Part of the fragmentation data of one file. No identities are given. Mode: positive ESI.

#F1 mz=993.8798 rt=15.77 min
strong (>30%): 993.876
medium (5-30%): 801.958 952.365 805.102 471.553 260.724 402.696 168.130

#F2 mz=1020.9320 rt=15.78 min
strong (>30%): 675.658 429.837 768.845 472.663 214.883

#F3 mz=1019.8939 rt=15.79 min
strong (>30%): 1019.894
medium (5-30%): 468.790 699.351 334.053 348.742 442.532 124.033

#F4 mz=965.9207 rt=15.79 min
strong (>30%): 692.644 691.649 553.499 387.087 243.229 491.014 360.137 231.740 259.193 267.163 89.913

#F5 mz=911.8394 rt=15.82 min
strong (>30%): 911.829
medium (5-30%): 319.845 182.814 277.014 108.098 275.810 301.947 72.057 65.092

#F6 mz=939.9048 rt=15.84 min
strong (>30%): 159.053 134.360 288.291 83.757 98.050 85.271

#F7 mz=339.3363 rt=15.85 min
strong (>30%): 339.335 142.948
medium (5-30%): 84.081 114.091
weak (<5%): 96.925

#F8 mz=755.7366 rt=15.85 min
strong (>30%): 370.354 371.356 625.647 372.360 369.352 107.085 274.143
medium (5-30%): 152.193 135.117 137.015 161.132

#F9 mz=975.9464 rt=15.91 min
strong (>30%): 300.077 499.874 183.194 77.755 80.798

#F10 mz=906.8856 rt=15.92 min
strong (>30%): 656.159 802.333 603.407 324.343 750.324 183.209 225.092 99.051 202.198

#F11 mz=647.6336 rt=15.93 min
strong (>30%): 375.437 241.211 72.455 83.079 70.828 53.814

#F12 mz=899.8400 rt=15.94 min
strong (>30%): 899.834
medium (5-30%): 823.270 143.298 91.291 301.394 69.484 103.322 77.565 95.709

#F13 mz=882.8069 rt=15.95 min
strong (>30%): 369.348
medium (5-30%): 777.596 396.160 530.051 222.013 280.789 78.034 111.057

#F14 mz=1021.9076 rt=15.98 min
strong (>30%): 1021.912
medium (5-30%): 335.004 555.135 486.030 144.018 741.553 903.430 128.984 554.892 263.070

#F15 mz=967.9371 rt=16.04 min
strong (>30%): 91.295 128.256 71.902

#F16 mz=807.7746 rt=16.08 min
strong (>30%): 370.353 369.351 413.303 461.841

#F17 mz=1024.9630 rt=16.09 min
strong (>30%): 677.680 570.226 705.768 440.717 308.745 562.146 351.426 242.734 291.186 94.949

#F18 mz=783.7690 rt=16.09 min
strong (>30%): 371.356 370.352
medium (5-30%): 372.360 369.349 517.461 410.278 529.550 264.839 271.779 193.197 99.901

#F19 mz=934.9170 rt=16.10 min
strong (>30%): 407.926 661.639 839.949 114.995 92.954 164.124 102.041

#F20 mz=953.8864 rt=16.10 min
strong (>30%): 953.885
medium (5-30%): 770.426 532.910 223.873 205.089 592.326 99.997 233.135 416.718 125.922 117.921

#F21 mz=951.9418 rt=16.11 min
strong (>30%): 678.662 677.664 676.065 353.689 74.096

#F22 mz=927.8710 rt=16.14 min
strong (>30%): 927.870
medium (5-30%): 214.990 494.755 630.936 137.981 319.323 438.335 443.024 468.751

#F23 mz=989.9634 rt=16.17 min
strong (>30%): 960.254 930.106 288.807 789.129 674.481 660.430 550.154 108.000 351.294 659.853 218.826 220.087

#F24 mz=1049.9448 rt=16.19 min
strong (>30%): 1049.951
medium (5-30%): 751.421 159.071 297.283 284.311 335.050

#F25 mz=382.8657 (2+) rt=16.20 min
strong (>30%): 284.888 164.929 266.876
medium (5-30%): 262.906 142.948 756.606 382.867 680.546 364.851 471.643 121.964 117.474 264.938 625.131 62.202 106.384
weak (<5%): 108.294 75.282

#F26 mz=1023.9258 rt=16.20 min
strong (>30%): 1023.924
medium (5-30%): 253.781 256.837 190.895 274.049

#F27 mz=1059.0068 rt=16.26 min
strong (>30%): 759.714 1002.904 853.259 469.261 579.393 519.337 738.321

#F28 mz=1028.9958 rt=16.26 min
strong (>30%): 729.704 580.489 404.518 150.348 80.070 77.858 85.714

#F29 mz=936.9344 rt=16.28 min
strong (>30%): 933.070 799.526 531.421 373.916 314.053 95.906 111.999 141.078

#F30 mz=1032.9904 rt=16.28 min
strong (>30%): 933.687 641.711 250.186 202.150 250.081 113.041 246.222

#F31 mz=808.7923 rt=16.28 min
strong (>30%): 369.350
medium (5-30%): 162.067 770.200 582.102 314.159 81.069 79.064

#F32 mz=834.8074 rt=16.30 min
strong (>30%): 369.351
medium (5-30%): 646.020 426.180 537.904 225.009 654.137 303.260 87.000

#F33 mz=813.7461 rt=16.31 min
strong (>30%): 813.736 445.400 542.881
medium (5-30%): 266.075 66.965

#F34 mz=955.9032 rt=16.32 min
strong (>30%): 955.899
medium (5-30%): 909.049 486.199 934.705 543.382 205.901 212.983 125.990 353.861 241.091 225.085 194.845 142.839 177.227

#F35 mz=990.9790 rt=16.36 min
strong (>30%): 429.713 593.070 102.577 94.762 75.818 94.062

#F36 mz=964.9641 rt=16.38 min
strong (>30%): 579.567 250.111 383.825 554.062 147.954 121.083 227.228 71.085

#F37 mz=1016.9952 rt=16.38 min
strong (>30%): 1002.326 585.621 525.829 987.146 516.221 115.895 136.124

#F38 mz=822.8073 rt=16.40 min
strong (>30%): 369.350 383.365
medium (5-30%): 277.203 255.880 776.421 145.912 71.043 267.044 114.865 182.125

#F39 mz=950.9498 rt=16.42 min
strong (>30%): 677.671 773.597 582.581 98.012

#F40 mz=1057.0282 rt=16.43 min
strong (>30%): 757.740 519.584 1040.269 367.762

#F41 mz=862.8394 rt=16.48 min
strong (>30%): 369.350
medium (5-30%): 699.619 721.676 532.757 161.133

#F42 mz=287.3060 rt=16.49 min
strong (>30%): 287.305
medium (5-30%): 92.984 83.030
weak (<5%): 102.864

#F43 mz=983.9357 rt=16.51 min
strong (>30%): 983.927 621.381
medium (5-30%): 595.909 592.738 119.944

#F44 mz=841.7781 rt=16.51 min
strong (>30%): 841.775
medium (5-30%): 457.390 463.859 177.847 592.492 625.057 227.982 373.130 409.070 144.956 281.724

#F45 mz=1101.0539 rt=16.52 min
strong (>30%): 801.762 605.547 827.769 577.516
medium (5-30%): 799.747 773.731 689.636 635.189 279.807 831.261 717.669 635.734 832.943 580.414 144.928 297.230 104.001

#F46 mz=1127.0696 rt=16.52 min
strong (>30%): 827.778 990.578 955.551 346.287 775.970

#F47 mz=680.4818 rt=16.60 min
strong (>30%): 607.388 551.329 663.446
medium (5-30%): 612.293 495.260 159.957 111.110 140.016

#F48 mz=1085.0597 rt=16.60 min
strong (>30%): 1059.621 182.162 539.385 816.372 98.862 100.881

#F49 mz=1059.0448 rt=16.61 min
strong (>30%): 785.773 759.752
medium (5-30%): 689.642 647.630 515.389 490.479 563.536 319.317 315.890 234.040 285.960 219.186 212.878

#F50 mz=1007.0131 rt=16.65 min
strong (>30%): 733.740 85.101 71.085 392.675 370.241
medium (5-30%): 278.254 267.114 245.130 317.973 83.071

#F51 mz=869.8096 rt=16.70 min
strong (>30%): 869.805
medium (5-30%): 516.026 838.440 75.059 227.241 515.796 643.773 207.225 160.938 66.916 90.109

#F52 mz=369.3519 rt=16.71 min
strong (>30%): 369.347
medium (5-30%): 161.132 95.086 203.191 263.042 175.147 92.857 56.042

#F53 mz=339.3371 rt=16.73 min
strong (>30%): 339.336 142.947
medium (5-30%): 84.080
weak (<5%): 73.895 58.019 52.953

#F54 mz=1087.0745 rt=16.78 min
strong (>30%): 787.785 714.706 144.468 390.261 84.849

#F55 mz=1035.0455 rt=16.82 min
strong (>30%): 761.771 760.424 91.291 688.297 91.296 168.264 166.575 98.696 127.274

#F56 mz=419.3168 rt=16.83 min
strong (>30%): 71.085 149.023 85.101
medium (5-30%): 57.070

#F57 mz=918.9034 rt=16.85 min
strong (>30%): 369.351 782.251
medium (5-30%): 512.309 384.430 262.270 451.858 99.953 75.110

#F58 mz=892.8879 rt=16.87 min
strong (>30%): 369.350
medium (5-30%): 147.117 639.394 181.060 161.133 69.993 62.925

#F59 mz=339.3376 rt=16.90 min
strong (>30%): 339.336
medium (5-30%): 142.948 84.080
weak (<5%): 164.821 192.033 124.889 214.188

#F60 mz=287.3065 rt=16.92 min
strong (>30%): 287.305
medium (5-30%): 270.278 164.930 230.430 82.374 161.457 79.718
weak (<5%): 59.418

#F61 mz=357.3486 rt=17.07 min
strong (>30%): 357.346
medium (5-30%): 339.336 84.081 108.050 167.942

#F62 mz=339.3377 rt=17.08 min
strong (>30%): 339.336
medium (5-30%): 142.948 84.081
weak (<5%): 260.739 75.999 175.018 171.955 234.976 68.974

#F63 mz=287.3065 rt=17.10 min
strong (>30%): 287.304
medium (5-30%): 270.280 270.308 116.052 282.007
weak (<5%): 111.909 70.026

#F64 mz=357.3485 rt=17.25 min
strong (>30%): 357.346
medium (5-30%): 339.336 84.080 333.898 150.198 69.029

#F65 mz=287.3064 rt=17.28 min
strong (>30%): 287.305
medium (5-30%): 270.279 164.930 111.116 149.106 158.914
weak (<5%): 144.836 64.082

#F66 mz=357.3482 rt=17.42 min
strong (>30%): 357.346
medium (5-30%): 339.337 84.081 340.316 268.070 122.883
weak (<5%): 79.049

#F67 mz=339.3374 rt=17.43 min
strong (>30%): 339.336
medium (5-30%): 142.948 84.081
weak (<5%): 108.133 50.010

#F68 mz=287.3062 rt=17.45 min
strong (>30%): 287.304
medium (5-30%): 270.279
weak (<5%): 247.026 56.025

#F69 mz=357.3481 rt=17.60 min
strong (>30%): 357.346
medium (5-30%): 339.335 84.080 300.344 331.319
weak (<5%): 143.175

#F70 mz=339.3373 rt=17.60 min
strong (>30%): 339.336
medium (5-30%): 84.081 142.948
weak (<5%): 163.966 70.036 301.191 332.983 170.151

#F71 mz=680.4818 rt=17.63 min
strong (>30%): 607.392 663.453 551.323
medium (5-30%): 495.260 668.605 569.031 409.927

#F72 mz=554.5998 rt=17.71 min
strong (>30%): 268.299 554.593
medium (5-30%): 439.817 408.025 287.303 121.114 172.091 127.150 181.994

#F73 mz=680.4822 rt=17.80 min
strong (>30%): 607.387 663.452 551.323 538.777
medium (5-30%): 386.810 581.570 504.379 260.158 340.244

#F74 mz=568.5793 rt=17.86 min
strong (>30%): 282.278 568.576
medium (5-30%): 268.300 475.249 84.081 183.947 191.858 87.052

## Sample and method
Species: Homo sapiens
MS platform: Thermo Q Exactive Orbitrap
Genotype: THEM6 overexpression
Extract: butanol-methanol 1:1
Material: prostate cancer cells
Strain: CWR22res
Run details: chromatography: Reversed phase; Acquity CSH C18 (100 x 2.1mm, 1.7um); condition: CWR22res_T6_OE
Project: THEM6-mediated lipid remodelling sustains stress resistance in cancer (Part 3)
